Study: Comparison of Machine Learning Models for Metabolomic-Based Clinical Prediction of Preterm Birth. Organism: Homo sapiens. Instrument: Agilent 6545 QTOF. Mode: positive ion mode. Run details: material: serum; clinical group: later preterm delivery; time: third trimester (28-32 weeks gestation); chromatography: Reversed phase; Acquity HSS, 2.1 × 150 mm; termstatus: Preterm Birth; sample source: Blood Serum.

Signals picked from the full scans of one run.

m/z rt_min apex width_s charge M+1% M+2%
122.964 2.12 1.1e3 124 - - -
69.495 2.13 4.8e2 28 - - -
162.091 2.13 9.0e2 16 - - -
210.112 2.17 1.2e3 8 - - -
187.093 2.18 6.4e2 6 - - -
203.088 2.18 2.9e3 5 - - -
167.056 2.18 1.5e3 5 - - -
227.052 2.19 2.6e3 7 - - -
232.089 2.19 5.6e2 7 - - -
191.078 2.21 1.1e3 5 - - -
101.060 2.21 7.0e2 5 - - -
259.078 2.22 9.0e2 6 - - -
240.083 2.22 8.1e2 6 - - -
166.047 2.22 4.7e2 14 - - -
299.047 2.23 9.5e2 4 - - -
271.048 2.23 4.7e2 3 - - -
212.000 2.23 9.4e2 6 - - -
139.036 2.24 2.8e3 6 - - -
247.048 2.24 2.4e3 5 - - -
98.518 2.24 2.2e3 5 - - -
277.065 2.24 1.1e3 4 - - -
179.029 2.24 4.3e2 5 - - -
136.028 2.24 1.1e3 4 - - -
196.027 2.24 6.6e2 5 - - -
263.020 2.24 5.1e2 6 - - -
201.007 2.24 4.8e2 5 - - -
90.008 2.25 7.7e2 66 - - -
78.004 2.25 4.4e2 4 - - -
275.109 2.25 1.4e3 7 - - -
120.042 2.27 4.8e2 4 - - -
204.123 2.27 8.6e2 6 - - -
98.059 2.29 4.3e2 6 - - -
214.076 2.30 7.0e2 7 - - -
180.063 2.31 5.4e2 8 - - -
158.081 2.31 5.0e2 5 - - -
228.969 2.32 7.3e2 24 - - -
334.172 2.33 5.7e2 10 - - -
217.098 2.33 4.3e2 12 - - -
247.114 2.35 2.9e3 7 - - -
242.099 2.35 8.9e2 6 - - -
